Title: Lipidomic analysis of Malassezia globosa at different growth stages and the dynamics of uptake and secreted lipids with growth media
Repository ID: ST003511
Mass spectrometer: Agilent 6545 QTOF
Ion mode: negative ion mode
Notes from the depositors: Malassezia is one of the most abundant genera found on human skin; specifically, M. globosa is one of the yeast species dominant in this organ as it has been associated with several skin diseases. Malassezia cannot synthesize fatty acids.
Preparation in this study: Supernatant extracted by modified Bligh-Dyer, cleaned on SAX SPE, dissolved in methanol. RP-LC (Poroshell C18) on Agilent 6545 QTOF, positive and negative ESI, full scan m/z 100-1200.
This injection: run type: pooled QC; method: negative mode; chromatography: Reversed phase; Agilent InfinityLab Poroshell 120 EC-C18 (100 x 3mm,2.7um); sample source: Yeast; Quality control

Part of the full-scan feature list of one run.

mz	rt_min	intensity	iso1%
157.015	1.30	1.5e3	-
818.515	1.30	1.2e3	-
561.393	1.30	1.1e3	53
337.239	1.31	1.5e3	-
431.302	1.31	1.3e3	-
774.466	1.31	1.1e3	50
203.017	1.31	1.0e3	-
205.014	1.31	2.2e3	-
204.017	1.31	2.0e3	-
219.103	1.31	1.1e3	-
311.223	1.32	2.4e3	33
447.312	1.32	1.2e3	-
287.224	1.33	1.5e3	-
285.208	1.33	1.1e3	-
313.239	1.34	2.7e3	24
553.312	1.35	1.2e3	-
909.623	1.36	3.0e3	62
698.470	1.36	1.2e3	54
758.505	1.37	2.7e3	57
840.600	1.37	2.6e3	61
519.330	1.37	2.2e3	-
395.246	1.37	1.3e3	-
500.300	1.37	1.1e3	43
544.340	1.37	1.1e3	-
887.615	1.37	2.5e3	85
873.619	1.37	1.6e3	64
210.078	1.37	1.0e3	-
309.175	1.37	1.0e3	-
239.129	1.38	2.9e3	23
744.491	1.38	2.6e3	41
572.327	1.38	1.8e3	-
772.521	1.38	1.8e3	59
530.211	1.38	1.6e3	36
532.238	1.38	1.4e3	48
435.295	1.39	2.6e3	-
475.324	1.39	2.2e3	-
213.150	1.39	1.7e3	-
195.139	1.39	1.6e3	-
354.230	1.39	1.5e3	-
593.155	1.39	2.0e3	-
481.283	1.39	1.3e3	-
925.654	1.39	1.3e3	73
468.290	1.40	2.1e3	38
139.007	1.40	1.6e3	-
497.315	1.40	1.2e3	-
271.192	1.40	1.1e3	-
293.178	1.40	2.2e3	-
595.152	1.40	1.1e3	-
427.260	1.40	1.1e3	-
854.505	1.40	1.1e3	58
493.318	1.41	3.0e3	32
449.292	1.41	1.7e3	-
529.206	1.41	1.3e3	-
487.196	1.41	1.0e3	-
477.308	1.41	2.2e3	-
835.392	1.41	1.9e3	55
555.206	1.41	1.9e3	48
421.227	1.41	1.5e3	-
554.209	1.41	1.2e3	-
527.210	1.41	1.0e3	-
443.258	1.42	2.0e3	43
470.277	1.42	1.1e3	-
119.025	1.42	1.3e3	-
490.355	1.44	1.4e3	-
174.828	1.44	1.2e3	-
389.272	1.46	2.7e3	-
426.266	1.46	1.9e3	-
109.041	1.47	1.7e3	-
241.181	1.47	1.2e3	-
354.266	1.49	1.1e3	32
155.873	1.50	1.3e3	-
146.965	1.50	1.2e3	-
169.834	1.51	2.2e3	-
163.908	1.51	1.3e3	-
287.224	1.53	2.2e3	-
365.046	1.53	1.2e3	-
350.127	1.53	1.1e3	-
363.048	1.54	1.9e3	-
553.287	1.54	1.8e3	-
538.354	1.54	1.6e3	46
769.492	1.54	1.5e3	-
533.175	1.54	1.3e3	-
933.481	1.54	1.3e3	51
405.264	1.54	1.1e3	-
825.551	1.54	1.1e3	60
503.264	1.54	2.3e3	28
985.676	1.54	2.2e3	73
520.292	1.54	2.0e3	-
266.182	1.54	1.8e3	-
1345.789	1.54	1.8e3	88
337.207	1.54	1.7e3	31
896.555	1.54	1.6e3	-
606.327	1.54	1.6e3	61
950.600	1.54	1.4e3	61
749.523	1.54	1.2e3	-
593.292	1.54	1.1e3	-
843.563	1.55	2.9e3	57
555.330	1.55	2.7e3	47
389.271	1.55	2.2e3	-
127.113	1.55	2.1e3	-
